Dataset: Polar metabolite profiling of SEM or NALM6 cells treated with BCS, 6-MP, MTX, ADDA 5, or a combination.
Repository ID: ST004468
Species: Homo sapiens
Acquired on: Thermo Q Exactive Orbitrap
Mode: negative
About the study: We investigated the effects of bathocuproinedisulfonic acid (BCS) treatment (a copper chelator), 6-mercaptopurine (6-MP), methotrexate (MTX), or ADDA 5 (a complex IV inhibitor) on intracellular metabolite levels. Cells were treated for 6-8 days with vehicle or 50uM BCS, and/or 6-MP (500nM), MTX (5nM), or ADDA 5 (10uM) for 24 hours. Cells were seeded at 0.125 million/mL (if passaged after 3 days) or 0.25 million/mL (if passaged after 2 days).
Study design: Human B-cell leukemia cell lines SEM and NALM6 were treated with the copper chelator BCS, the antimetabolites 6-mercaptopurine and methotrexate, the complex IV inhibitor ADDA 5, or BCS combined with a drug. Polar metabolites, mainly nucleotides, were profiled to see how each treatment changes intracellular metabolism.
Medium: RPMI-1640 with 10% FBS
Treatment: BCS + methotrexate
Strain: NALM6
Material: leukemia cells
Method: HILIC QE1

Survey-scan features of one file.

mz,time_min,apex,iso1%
248.046,6.34,6.3e5,-
273.977,6.34,6.2e5,-
476.087,6.34,6.0e5,-
233.972,6.34,5.9e5,-
407.048,6.34,5.9e5,-
415.008,6.34,5.7e5,-
321.028,6.34,5.5e5,-
808.121,6.34,5.3e5,-
379.034,6.34,5.1e5,-
424.055,6.34,4.9e5,-
349.023,6.34,4.3e5,-
126.986,6.34,4.3e5,-
447.059,6.34,4.2e5,-
139.004,6.34,4.2e5,-
256.023,6.34,4.0e5,-
166.054,6.34,3.9e5,-
511.107,6.34,3.8e5,-
491.085,6.34,3.7e5,-
205.987,6.34,3.6e5,-
192.030,6.34,3.6e5,-
243.062,6.34,3.5e5,-
400.074,6.34,3.5e5,-
177.031,6.34,3.4e5,-
411.050,6.36,3.8e5,-
85.004,6.37,1.4e6,-
403.556,6.37,1.3e6,-
82.030,6.37,1.0e6,-
98.025,6.37,9.0e5,-
164.039,6.37,6.3e5,-
425.059,6.37,4.3e5,-
164.989,6.37,4.0e5,-
249.043,6.42,4.2e6,-
363.038,6.42,3.5e6,-
279.053,6.42,3.5e6,-
334.047,6.42,3.4e6,-
304.036,6.42,3.2e6,-
365.054,6.42,3.1e6,-
426.938,6.42,2.2e6,-
276.988,6.42,1.7e6,-
397.964,6.42,1.6e6,-
346.079,6.42,1.5e6,-
421.044,6.42,1.5e6,-
350.054,6.42,1.4e6,-
159.030,6.42,1.3e6,-
277.038,6.42,1.2e6,-
229.959,6.42,1.2e6,-
248.046,6.42,1.1e6,-
334.059,6.42,1.1e6,-
245.031,6.42,1.1e6,-
295.886,6.42,1.0e6,-
362.054,6.42,9.9e5,25
402.992,6.42,9.8e5,-
437.075,6.42,9.7e5,-
380.987,6.42,9.3e5,-
401.056,6.42,8.5e5,-
373.023,6.42,8.5e5,-
233.047,6.42,8.1e5,-
433.044,6.42,8.1e5,-
362.042,6.42,7.6e5,-
394.939,6.42,7.2e5,-
297.883,6.42,7.1e5,-
157.014,6.42,6.9e5,-
319.048,6.42,6.9e5,-
419.065,6.42,6.3e5,-
449.075,6.42,5.9e5,-
289.037,6.42,5.8e5,-
405.085,6.42,5.8e5,-
407.048,6.42,5.5e5,-
188.020,6.42,5.5e5,-
394.945,6.42,5.5e5,-
352.057,6.42,5.3e5,-
263.059,6.42,5.2e5,-
251.998,6.42,4.7e5,-
378.049,6.42,4.7e5,-
375.057,6.42,4.5e5,-
407.028,6.42,4.4e5,-
492.083,6.42,4.3e5,-
111.020,6.42,4.3e5,-
405.061,6.42,4.3e5,-
232.046,6.42,4.2e5,-
428.933,6.42,4.2e5,-
420.060,6.42,4.1e5,-
261.043,6.42,4.0e5,-
413.058,6.42,3.9e5,-
359.043,6.42,3.9e5,-
321.028,6.42,3.8e5,-
625.950,6.42,3.7e5,10
291.054,6.42,3.7e5,-
346.059,6.42,3.6e5,17
112.041,6.42,3.5e5,-
106.041,6.53,4.4e5,-
336.063,6.55,6.7e6,-
138.986,6.55,6.6e6,-
320.998,6.55,6.3e6,-
335.017,6.55,5.4e6,-
364.991,6.55,4.3e6,14
316.991,6.55,4.2e6,11
245.972,6.55,4.1e6,-
106.996,6.55,3.7e6,-
249.043,6.55,3.3e6,-
155.993,6.55,2.8e6,-
338.078,6.55,2.8e6,-
277.038,6.55,2.8e6,10
263.058,6.55,2.8e6,11
195.051,6.55,2.7e6,-
353.054,6.55,2.6e6,17
350.976,6.55,2.6e6,13
109.041,6.55,2.5e6,-
381.049,6.55,2.2e6,-
362.042,6.55,2.2e6,-
229.987,6.55,2.2e6,-
110.025,6.55,2.2e6,-
364.057,6.55,2.1e6,-
305.033,6.55,2.0e6,-
153.031,6.55,1.8e6,-
350.054,6.55,1.7e6,-
426.938,6.55,1.7e6,-
229.977,6.55,1.7e6,-
291.084,6.55,1.6e6,-
185.987,6.55,1.5e6,-
276.988,6.55,1.5e6,-
246.062,6.55,1.4e6,-
229.959,6.55,1.4e6,-
291.053,6.55,1.4e6,-
219.051,6.55,1.4e6,-
383.065,6.55,1.3e6,5
437.075,6.55,1.3e6,-
126.020,6.55,1.2e6,-
130.023,6.55,1.2e6,-
260.993,6.55,1.2e6,-
334.059,6.55,1.2e6,-
380.065,6.55,1.1e6,-
325.998,6.55,1.1e6,-
410.961,6.55,1.1e6,-
228.013,6.55,1.1e6,-
250.065,6.55,1.1e6,-
378.049,6.55,1.1e6,4
259.046,6.55,1.1e6,-
122.991,6.55,1.0e6,-
345.075,6.55,1.0e6,-
277.057,6.55,9.9e5,-
185.969,6.55,9.8e5,-
367.069,6.55,9.8e5,-
166.015,6.55,9.5e5,-
349.014,6.55,9.1e5,-
157.062,6.55,8.8e5,-
335.063,6.55,8.8e5,-
377.054,6.55,8.7e5,-
273.977,6.55,8.6e5,-
251.998,6.55,8.6e5,-
305.052,6.55,8.4e5,-
393.050,6.55,8.3e5,-
294.083,6.55,8.1e5,-
168.013,6.55,8.0e5,-
330.047,6.55,8.0e5,-
275.980,6.55,7.9e5,-
380.987,6.55,7.9e5,-
318.083,6.55,7.8e5,-
261.967,6.55,7.7e5,-
293.176,6.55,7.5e5,-
89.007,6.55,7.4e5,-
352.057,6.55,7.3e5,-
248.046,6.55,7.3e5,-
467.086,6.55,7.3e5,-
328.014,6.55,7.2e5,-
465.070,6.55,7.2e5,-
224.003,6.55,7.2e5,-
144.030,6.55,7.1e5,-
114.020,6.55,7.1e5,-
183.013,6.55,7.1e5,-
170.994,6.55,6.9e5,-
375.086,6.55,6.8e5,-
377.073,6.55,6.8e5,-
232.974,6.55,6.7e5,-
380.053,6.55,6.7e5,-
275.997,6.55,6.7e5,-
276.041,6.55,6.7e5,-
323.043,6.55,6.6e5,-
234.062,6.55,6.5e5,-
81.046,6.55,6.5e5,-
201.982,6.55,6.4e5,-
357.068,6.55,6.3e5,-
76.970,6.55,6.3e5,-
393.080,6.55,6.2e5,37
167.989,6.55,6.2e5,-
263.041,6.55,6.1e5,-
303.975,6.55,5.9e5,-
274.057,6.55,5.8e5,-
304.036,6.55,5.8e5,-
233.048,6.55,5.7e5,-
242.176,6.55,5.7e5,-
349.058,6.55,5.6e5,-
157.123,6.55,5.6e5,-
269.040,6.55,5.4e5,-
379.069,6.55,5.4e5,-
432.081,6.55,5.4e5,-
248.974,6.55,5.4e5,-
344.075,6.55,5.3e5,-
216.052,6.55,5.1e5,-
196.007,6.55,5.0e5,-
291.073,6.55,4.8e5,-
493.065,6.55,4.7e5,-
351.038,6.55,4.7e5,-
331.049,6.55,4.7e5,-
239.004,6.55,4.6e5,-
319.078,6.55,4.6e5,-
369.085,6.55,4.5e5,-
284.041,6.55,4.4e5,-
160.992,6.55,4.3e5,-
161.036,6.55,4.3e5,-
526.989,6.55,4.3e5,-
322.994,6.55,4.3e5,-
373.070,6.55,4.2e5,-
277.944,6.55,4.1e5,-
351.074,6.55,4.0e5,-
196.979,6.55,4.0e5,-
364.070,6.55,4.0e5,-
95.980,6.55,4.0e5,-
231.990,6.55,3.9e5,-
108.022,6.55,3.9e5,-
222.062,6.55,3.9e5,-
183.030,6.55,3.8e5,-
273.073,6.55,3.8e5,-
263.022,6.55,3.8e5,-
350.993,6.55,3.8e5,-
348.038,6.55,3.8e5,-
221.030,6.55,3.8e5,-
125.036,6.55,3.7e5,-
401.057,6.55,3.7e5,-
171.041,6.55,3.7e5,-
297.883,6.55,3.7e5,-
199.036,6.55,3.7e5,-
137.025,6.55,3.6e5,-
352.070,6.55,3.5e5,-
361.058,6.55,3.5e5,-
333.028,6.55,3.5e5,-
379.978,6.55,3.5e5,-
112.012,6.55,3.5e5,-
664.119,6.57,2.1e6,23
348.056,6.57,6.5e5,-
128.035,6.58,6.0e6,7
166.044,6.58,5.2e6,-
74.025,6.58,7.0e5,-
331.556,6.58,6.7e5,-
258.023,6.58,5.9e5,-
134.048,6.58,4.9e5,-
172.958,6.58,4.6e5,-
391.001,6.61,4.5e5,-
263.058,6.66,6.8e6,-
75.009,6.66,6.5e6,-
320.998,6.66,6.5e6,-
249.062,6.66,6.0e6,12
382.966,6.66,5.6e6,-
341.019,6.66,4.4e6,-
316.991,6.66,4.4e6,-
363.038,6.66,3.8e6,-
313.024,6.66,3.4e6,7
261.062,6.66,3.3e6,-
364.991,6.66,2.9e6,-
355.052,6.66,2.9e6,-
259.985,6.66,2.6e6,10
167.045,6.66,2.5e6,-
245.972,6.66,2.0e6,2
323.008,6.66,2.0e6,-
329.073,6.66,1.9e6,-
291.084,6.66,1.9e6,12
338.078,6.66,1.7e6,-
262.062,6.66,1.5e6,-
365.084,6.66,1.5e6,-
291.975,6.66,1.5e6,-
229.959,6.66,1.4e6,-
299.062,6.66,1.4e6,-
295.013,6.66,1.4e6,-
229.977,6.66,1.3e6,-
163.016,6.66,1.3e6,-
277.057,6.66,1.3e6,-
350.976,6.66,1.3e6,-
353.054,6.66,1.2e6,-
293.069,6.66,1.2e6,-
349.014,6.66,1.1e6,-
157.012,6.66,1.0e6,-
343.034,6.66,9.9e5,-
305.033,6.66,9.6e5,-
276.988,6.66,9.4e5,-
231.051,6.66,9.4e5,-
185.969,6.66,9.0e5,-
418.996,6.66,8.8e5,-
348.056,6.66,8.8e5,-
249.043,6.66,8.1e5,-
271.067,6.66,7.8e5,-
169.008,6.66,7.5e5,-
298.003,6.66,6.9e5,-
291.009,6.66,6.8e5,-
384.961,6.66,6.5e5,-
350.054,6.66,6.3e5,-
305.052,6.66,6.1e5,-
161.026,6.66,5.9e5,-
118.999,6.66,5.8e5,-
302.052,6.66,5.6e5,-
432.080,6.66,5.6e5,-
230.067,6.66,5.4e5,-
257.031,6.66,5.3e5,-
325.024,6.66,4.9e5,-
446.991,6.66,4.7e5,-
305.024,6.66,4.6e5,-
321.985,6.66,4.4e5,-
357.068,6.66,4.4e5,-
135.021,6.66,4.4e5,-
121.030,6.66,4.3e5,-
251.998,6.66,4.2e5,-
377.034,6.66,4.1e5,-
365.013,6.66,4.0e5,-
311.089,6.66,3.9e5,-
91.727,6.66,3.9e5,-
415.009,6.66,3.9e5,-
231.032,6.66,3.8e5,-
350.993,6.66,3.7e5,-
289.057,6.66,3.6e5,-
273.062,6.66,3.5e5,-
276.073,6.66,3.5e5,-
293.050,6.68,1.4e6,13
234.062,6.68,6.9e5,-
350.043,6.68,6.1e5,-
459.045,6.68,5.8e5,-
292.068,6.68,5.4e5,-
274.001,6.68,3.7e5,-
105.019,6.69,6.7e6,-
211.002,6.69,2.8e6,-
117.019,6.69,2.4e6,-
163.018,6.69,1.8e6,-
165.033,6.69,1.3e6,-
323.062,6.69,1.0e6,-
351.055,6.69,8.0e5,-
291.073,6.69,6.5e5,-
273.073,6.69,5.9e5,-
376.050,6.69,5.1e5,-
345.075,6.69,4.2e5,-
138.020,6.77,4.8e6,-
122.991,6.77,5.2e5,-
335.060,6.77,3.9e5,-
273.073,6.78,4.1e5,-
336.062,6.79,6.6e6,-
341.019,6.79,6.4e6,11
382.966,6.79,6.0e6,16
101.025,6.79,5.9e6,4
308.067,6.79,5.6e6,-
363.038,6.79,5.5e6,12
321.045,6.79,4.9e6,16
369.014,6.79,4.9e6,10
323.008,6.79,4.0e6,8
89.025,6.79,3.9e6,-
127.004,6.79,3.8e6,-
249.062,6.79,3.6e6,-
245.044,6.79,3.5e6,-
291.053,6.79,3.4e6,7
320.998,6.79,3.2e6,-
487.041,6.79,3.1e6,13
106.996,6.79,2.8e6,-
313.024,6.79,2.6e6,7
364.991,6.79,2.6e6,-
355.052,6.79,2.5e6,23
339.074,6.79,2.5e6,-
245.972,6.79,2.2e6,-
515.036,6.79,2.1e6,20
261.062,6.79,2.1e6,-
381.049,6.79,2.1e6,-
295.013,6.79,1.9e6,-
135.037,6.79,1.8e6,-
316.991,6.79,1.8e6,-
229.959,6.79,1.8e6,-
459.046,6.79,1.7e6,20
353.054,6.79,1.6e6,16
255.233,6.79,1.5e6,26
291.084,6.79,1.4e6,7
277.038,6.79,1.4e6,8
305.033,6.79,1.4e6,-
277.057,6.79,1.3e6,-
431.077,6.79,1.3e6,-
418.996,6.79,1.3e6,8
362.042,6.79,1.3e6,-
291.975,6.79,1.3e6,-
365.054,6.79,1.3e6,23
351.055,6.79,1.3e6,-
229.987,6.79,1.2e6,-
229.977,6.79,1.1e6,-
323.062,6.79,1.1e6,-
446.992,6.79,1.0e6,29
353.019,6.79,1.0e6,-
350.976,6.79,1.0e6,-
351.003,6.79,9.8e5,-
426.938,6.79,9.8e5,12
189.041,6.79,9.7e5,-
357.058,6.79,9.6e5,-
116.983,6.79,9.4e5,-
293.176,6.79,9.3e5,-
135.072,6.79,9.3e5,-
247.027,6.79,9.0e5,-
247.046,6.79,9.0e5,-
318.083,6.79,8.8e5,-
148.033,6.79,8.5e5,-
